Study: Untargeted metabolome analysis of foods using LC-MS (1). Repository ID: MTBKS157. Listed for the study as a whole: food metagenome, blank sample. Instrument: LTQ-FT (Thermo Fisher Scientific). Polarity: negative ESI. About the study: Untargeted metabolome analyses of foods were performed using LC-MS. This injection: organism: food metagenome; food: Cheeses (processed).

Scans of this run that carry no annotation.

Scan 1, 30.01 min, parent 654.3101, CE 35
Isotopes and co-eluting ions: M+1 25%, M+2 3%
m/z 240.1749   79 | 337.2410   63 | 355.2458   72 | 452.2793   75 | 470.3153   422 | 522.3303   43 | 539.3940   326 | 618.4012   52 | 636.3589   999 | 637.3520   203

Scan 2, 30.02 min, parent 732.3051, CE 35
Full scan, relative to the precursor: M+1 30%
m/z 369.3472   65 | 467.2998   111 | 696.3511   55 | 714.3238   999

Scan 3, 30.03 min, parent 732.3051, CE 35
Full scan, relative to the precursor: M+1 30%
m/z 369.3207   58 | 387.2983   21 | 467.2421   84 | 696.2733   42 | 714.3654   999 | 715.4460   342

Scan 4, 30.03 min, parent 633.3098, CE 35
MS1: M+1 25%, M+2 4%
m/z 569.3614   26 | 584.0897   22 | 588.4669   22 | 589.4528   45 | 597.3407   750 | 598.3587   537 | 602.5594   22 | 614.4097   999 | 615.3960   531 | 616.4073   37

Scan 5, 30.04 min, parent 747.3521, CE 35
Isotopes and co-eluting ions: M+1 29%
m/z 583.4831   557 | 600.2589   299 | 615.2889   301 | 649.2755   419 | 702.7589   295 | 703.6559   584 | 711.4919   294 | 712.6130   599 | 728.5710   478 | 729.4719   999

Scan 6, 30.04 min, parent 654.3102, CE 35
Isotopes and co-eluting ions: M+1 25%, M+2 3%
m/z 240.1774   101 | 337.1734   72 | 355.2200   89 | 452.2588   98 | 470.2921   467 | 522.3544   48 | 539.3824   326 | 618.3298   67 | 636.3669   999 | 637.4235   192

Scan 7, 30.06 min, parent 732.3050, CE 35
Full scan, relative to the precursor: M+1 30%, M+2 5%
m/z 369.2996   59 | 467.2787   82 | 696.3828   53 | 714.3509   999

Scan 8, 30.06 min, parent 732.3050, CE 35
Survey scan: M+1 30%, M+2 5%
m/z 369.2879   44 | 467.2714   86 | 696.3420   51 | 697.3437   20 | 714.3492   999 | 715.4068   304

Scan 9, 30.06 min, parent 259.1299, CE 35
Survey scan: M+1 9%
m/z 127.9404   61 | 130.0561   35 | 241.1132   999

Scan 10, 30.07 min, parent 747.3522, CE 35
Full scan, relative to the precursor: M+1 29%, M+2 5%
m/z 486.4194   360 | 632.1218   377 | 660.4416   550 | 666.9364   750 | 698.3813   813 | 704.4335   359 | 717.5106   999 | 729.5135   743 | 730.3112   360 | 738.6259   359

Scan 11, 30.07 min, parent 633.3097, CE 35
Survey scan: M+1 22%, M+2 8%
m/z 504.3479   52 | 545.4363   38 | 569.4208   118 | 584.1960   34 | 589.3628   71 | 597.4782   523 | 598.4699   999 | 614.3510   568 | 615.3952   955 | 616.3799   65

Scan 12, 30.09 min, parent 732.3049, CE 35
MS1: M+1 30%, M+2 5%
m/z 369.2633   44 | 467.2527   95 | 696.3548   50 | 714.3339   999 | 715.4429   344

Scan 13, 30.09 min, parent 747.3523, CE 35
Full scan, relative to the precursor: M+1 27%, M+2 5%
m/z 318.3004   212 | 487.1265   139 | 657.4852   604 | 687.3740   291 | 702.4396   449 | 703.2541   292 | 729.5368   999 | 730.4911   208 | 732.5211   166 | 738.4739   565

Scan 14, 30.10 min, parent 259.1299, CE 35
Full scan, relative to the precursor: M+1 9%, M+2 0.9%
m/z 128.0215   64 | 130.0719   53 | 241.1173   999

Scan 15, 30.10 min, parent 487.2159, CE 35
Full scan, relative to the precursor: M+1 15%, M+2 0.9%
m/z 224.1702   195 | 259.1520   75 | 338.1710   46 | 340.3114   229 | 355.2324   502 | 356.1892   192 | 358.2576   350 | 452.1540   53 | 469.2861   999 | 470.3306   417

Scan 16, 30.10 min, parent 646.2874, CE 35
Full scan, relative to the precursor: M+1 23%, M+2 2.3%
m/z 558.3238   207 | 602.2582   999

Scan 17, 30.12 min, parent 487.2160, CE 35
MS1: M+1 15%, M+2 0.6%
m/z 224.1671   255 | 259.0826   95 | 338.1372   76 | 340.3636   262 | 355.2212   658 | 356.1683   229 | 358.2603   404 | 373.3174   43 | 469.2851   999 | 470.3408   472

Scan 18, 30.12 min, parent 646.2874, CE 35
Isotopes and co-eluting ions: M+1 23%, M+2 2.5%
m/z 558.3383   210 | 602.2762   999

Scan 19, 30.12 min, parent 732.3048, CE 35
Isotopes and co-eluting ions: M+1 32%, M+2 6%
m/z 369.2540   27 | 370.3114   36 | 467.2154   31 | 468.2443   57 | 697.3836   45 | 715.3506   999 | 716.3577   203

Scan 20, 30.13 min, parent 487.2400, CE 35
m/z 224.1187   238 | 259.1659   86 | 338.2347   59 | 340.3086   198 | 355.2211   584 | 356.2689   230 | 358.3698   360 | 452.4081   57 | 469.3030   999 | 470.2494   459

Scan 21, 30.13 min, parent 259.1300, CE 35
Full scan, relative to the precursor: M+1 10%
m/z 128.0119   56 | 130.0803   48 | 241.1444   999

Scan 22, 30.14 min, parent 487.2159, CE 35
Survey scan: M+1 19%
m/z 224.1761   240 | 259.1597   90 | 338.2265   67 | 340.3041   210 | 355.2209   569 | 356.2915   209 | 358.3201   272 | 453.2747   32 | 469.2582   999 | 470.2561   518

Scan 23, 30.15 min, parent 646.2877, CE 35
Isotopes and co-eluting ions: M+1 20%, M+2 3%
m/z 558.4045   212 | 602.3104   999

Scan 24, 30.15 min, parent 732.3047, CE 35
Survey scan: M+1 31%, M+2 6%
m/z 369.2249   24 | 370.3241   29 | 467.2391   33 | 468.2864   68 | 697.3632   58 | 715.3582   999 | 716.3395   233

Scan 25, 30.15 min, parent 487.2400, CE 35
m/z 224.0931   261 | 259.2009   97 | 338.2223   67 | 340.3249   197 | 355.2425   733 | 356.1597   249 | 358.2281   368 | 452.4496   60 | 469.3154   999 | 470.3455   496

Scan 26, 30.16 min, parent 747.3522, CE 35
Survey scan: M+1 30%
m/z 358.0044   333 | 643.5236   139 | 647.6352   195 | 650.2347   207 | 668.6341   159 | 671.5760   233 | 698.9439   999 | 704.3832   459 | 726.2954   190 | 730.4511   636

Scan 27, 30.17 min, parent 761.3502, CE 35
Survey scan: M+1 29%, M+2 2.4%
m/z 597.3560   145 | 614.3866   121 | 632.4295   92 | 646.3707   87 | 726.3924   610 | 730.5076   32 | 743.3456   999 | 744.4314   107

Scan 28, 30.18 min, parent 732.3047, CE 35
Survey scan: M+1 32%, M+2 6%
m/z 369.2496   25 | 370.3942   33 | 467.3492   38 | 468.2937   58 | 697.3725   41 | 715.3548   999 | 716.4169   235

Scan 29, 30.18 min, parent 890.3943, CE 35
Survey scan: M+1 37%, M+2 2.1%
m/z 597.3483   48 | 646.5117   49 | 725.2787   49 | 726.4166   179 | 743.4117   121 | 744.4937   29 | 761.5247   54 | 854.4129   193 | 872.4401   999

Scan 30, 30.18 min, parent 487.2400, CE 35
m/z 224.1366   261 | 259.2119   88 | 340.2706   175 | 355.2418   642 | 356.2689   215 | 358.3419   297 | 452.2395   46 | 453.3052   50 | 469.2829   999 | 470.2685   473

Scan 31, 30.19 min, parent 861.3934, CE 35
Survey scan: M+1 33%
m/z 652.5912   27 | 763.5069   36 | 781.5517   584 | 783.5374   43 | 799.3339   35 | 816.3981   32 | 825.5103   64 | 842.4264   146 | 843.3853   999 | 844.4168   50

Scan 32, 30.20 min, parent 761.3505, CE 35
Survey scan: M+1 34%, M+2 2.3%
m/z 597.4838   157 | 614.3647   133 | 632.3731   111 | 646.5244   78 | 726.4597   621 | 743.3501   999 | 744.3622   105

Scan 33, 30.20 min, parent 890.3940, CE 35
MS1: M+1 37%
m/z 597.3545   49 | 646.5042   47 | 725.3742   46 | 726.3942   172 | 743.4025   142 | 744.4883   33 | 761.5521   71 | 854.3839   196 | 872.4216   999

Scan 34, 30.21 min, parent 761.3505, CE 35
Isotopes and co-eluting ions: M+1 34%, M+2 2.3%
m/z 597.4156   112 | 598.4374   58 | 614.4407   131 | 615.4390   51 | 632.4305   112 | 646.4597   80 | 726.4299   531 | 727.4226   248 | 743.4003   999 | 744.4166   489

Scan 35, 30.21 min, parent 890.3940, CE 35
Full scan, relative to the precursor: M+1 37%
m/z 597.4036   47 | 646.4650   47 | 726.4846   159 | 743.4488   119 | 744.4692   63 | 761.4520   65 | 854.4118   185 | 855.4671   57 | 872.4706   999 | 873.4114   311

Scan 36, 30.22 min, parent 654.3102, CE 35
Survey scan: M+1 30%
m/z 222.1565   47 | 240.1480   111 | 337.2545   58 | 355.3124   58 | 452.3096   89 | 470.3320   402 | 503.3159   51 | 539.3846   343 | 636.3786   999 | 637.3593   199

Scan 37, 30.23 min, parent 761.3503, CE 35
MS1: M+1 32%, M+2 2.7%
m/z 597.4830   134 | 614.4473   149 | 632.3615   113 | 646.4647   89 | 726.3758   670 | 743.4095   999 | 744.5242   87

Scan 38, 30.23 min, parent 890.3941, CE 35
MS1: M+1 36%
m/z 597.3986   54 | 646.5065   51 | 725.3433   48 | 726.4126   171 | 743.3816   120 | 744.4245   32 | 761.4701   54 | 854.3862   173 | 872.4158   999

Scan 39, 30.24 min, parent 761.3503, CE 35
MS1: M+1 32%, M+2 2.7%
m/z 597.4396   120 | 614.3760   117 | 615.3961   57 | 632.4354   113 | 646.4736   90 | 726.3817   521 | 727.5029   278 | 743.4086   999 | 744.4190   553 | 745.4682   52

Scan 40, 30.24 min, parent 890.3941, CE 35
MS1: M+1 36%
m/z 646.4636   44 | 726.3993   188 | 727.3727   52 | 743.3989   115 | 744.3888   85 | 761.4550   54 | 854.4634   181 | 855.4457   70 | 872.4221   999 | 873.4372   423

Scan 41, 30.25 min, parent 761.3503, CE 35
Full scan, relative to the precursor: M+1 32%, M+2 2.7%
m/z 598.3393   109 | 599.4080   113 | 615.3845   128 | 616.4166   90 | 633.4196   84 | 727.3923   499 | 728.4120   516 | 744.4052   999 | 745.4089   897 | 746.5155   73

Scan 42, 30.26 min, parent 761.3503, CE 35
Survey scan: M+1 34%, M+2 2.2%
m/z 597.4041   107 | 598.4327   37 | 614.4020   135 | 615.4848   44 | 632.4156   100 | 646.4250   65 | 726.4225   480 | 727.4709   201 | 743.4036   999 | 744.3727   418

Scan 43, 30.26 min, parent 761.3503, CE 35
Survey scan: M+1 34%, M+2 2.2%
m/z 599.3708   112 | 615.5659   66 | 616.4357   102 | 634.4478   80 | 648.5318   68 | 727.3610   193 | 728.4025   581 | 744.3792   387 | 745.4077   999 | 746.4066   112

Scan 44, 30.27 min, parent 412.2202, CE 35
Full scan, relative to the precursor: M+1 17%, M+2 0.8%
m/z 127.0078   64 | 198.2153   61 | 205.9843   32 | 209.1718   53 | 224.0782   75 | 242.1133   303 | 248.1544   171 | 266.2158   999 | 368.3061   53 | 394.2611   200

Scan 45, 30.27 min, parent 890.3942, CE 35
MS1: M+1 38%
m/z 597.4449   46 | 726.3954   165 | 727.3981   79 | 743.4338   112 | 744.4341   94 | 761.4385   62 | 854.4247   167 | 855.4849   100 | 872.4575   999 | 873.4277   416

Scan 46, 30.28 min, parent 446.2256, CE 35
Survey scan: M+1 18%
m/z 167.1457   21 | 187.1964   22 | 217.1387   64 | 285.2156   49 | 297.2511   30 | 372.3359   205 | 402.3366   361 | 416.3138   999 | 428.3668   83

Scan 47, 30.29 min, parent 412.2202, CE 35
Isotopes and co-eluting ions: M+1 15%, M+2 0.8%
m/z 127.0305   58 | 198.1234   39 | 206.1135   31 | 209.1675   66 | 224.1022   81 | 242.1135   353 | 248.2458   155 | 266.1582   999 | 368.3753   57 | 394.2816   149

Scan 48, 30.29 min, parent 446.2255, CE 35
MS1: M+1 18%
m/z 167.0045   24 | 187.2141   26 | 217.1382   62 | 285.2078   41 | 297.2303   22 | 372.2619   171 | 402.3424   334 | 416.2910   999 | 428.2223   87

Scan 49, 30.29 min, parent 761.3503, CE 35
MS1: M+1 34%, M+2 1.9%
m/z 598.4192   62 | 599.4575   128 | 615.4684   66 | 616.3972   136 | 634.4603   92 | 727.4193   205 | 728.3904   647 | 744.3768   404 | 745.4295   999 | 746.5014   135

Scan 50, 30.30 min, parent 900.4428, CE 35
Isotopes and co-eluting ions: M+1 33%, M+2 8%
m/z 708.4303   41 | 726.3834   143 | 768.4584   39 | 785.5973   40 | 858.4589   103 | 864.5762   49 | 865.4885   378 | 866.4594   80 | 882.4588   516 | 883.4686   999

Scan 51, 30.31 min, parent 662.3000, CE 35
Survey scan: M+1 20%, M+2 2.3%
m/z 432.3303   112 | 513.3373   82 | 570.3195   220 | 582.3383   320 | 600.4193   999 | 614.3218   136 | 618.4938   163 | 626.3820   95 | 632.4538   325 | 644.4147   599

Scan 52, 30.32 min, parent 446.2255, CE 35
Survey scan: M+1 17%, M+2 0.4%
m/z 167.1154   27 | 187.1637   25 | 217.0881   74 | 285.1726   40 | 297.1473   30 | 372.3553   197 | 398.3420   27 | 402.3175   348 | 416.2499   999 | 428.2352   108

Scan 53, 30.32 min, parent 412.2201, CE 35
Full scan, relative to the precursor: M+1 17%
m/z 127.0377   62 | 198.1959   43 | 205.8603   29 | 209.1889   67 | 224.1227   79 | 242.1190   310 | 248.2007   157 | 266.2076   999 | 368.4177   22 | 394.2689   183

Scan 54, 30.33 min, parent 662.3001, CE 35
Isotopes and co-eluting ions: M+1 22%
m/z 432.3636   81 | 543.3909   86 | 570.3736   250 | 582.3235   271 | 600.4036   999 | 614.4280   150 | 618.3247   181 | 632.3325   312 | 643.7293   68 | 644.3869   482

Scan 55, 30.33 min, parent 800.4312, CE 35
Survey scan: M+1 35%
m/z 242.2147   69 | 250.1996   77 | 352.2821   70 | 356.2829   214 | 484.3792   63 | 502.3335   999 | 548.3600   63 | 557.3525   222 | 694.4578   75 | 782.3050   264

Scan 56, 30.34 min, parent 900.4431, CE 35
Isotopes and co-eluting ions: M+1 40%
m/z 708.5443   44 | 726.4184   163 | 768.6078   46 | 847.4943   51 | 858.5679   86 | 864.4377   56 | 865.4980   403 | 866.4783   68 | 882.5369   594 | 883.4921   999

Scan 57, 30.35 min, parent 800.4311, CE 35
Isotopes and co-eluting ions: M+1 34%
m/z 242.1581   86 | 250.2153   54 | 259.0886   71 | 352.3397   55 | 356.2099   208 | 502.3130   999 | 548.3710   88 | 557.3936   197 | 694.5134   100 | 782.4396   196

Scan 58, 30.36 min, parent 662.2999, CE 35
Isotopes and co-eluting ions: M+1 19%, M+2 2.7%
m/z 432.3162   97 | 543.3793   93 | 570.4104   227 | 582.3538   277 | 600.3513   999 | 614.3984   147 | 618.4528   158 | 626.3148   62 | 632.3534   308 | 644.3043   564

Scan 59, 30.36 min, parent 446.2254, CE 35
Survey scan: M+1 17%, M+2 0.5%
m/z 187.1035   37 | 217.1637   84 | 285.1823   40 | 372.3388   178 | 373.4295   33 | 402.2915   368 | 403.4015   68 | 416.2838   999 | 417.2995   218 | 428.3029   103

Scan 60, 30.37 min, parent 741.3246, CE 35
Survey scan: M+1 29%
m/z 238.2125   999 | 356.1574   886 | 366.2318   658 | 384.3159   299 | 502.4035   597 | 534.3982   303 | 582.3925   585 | 626.3353   374 | 723.4258   610 | 724.4564   869
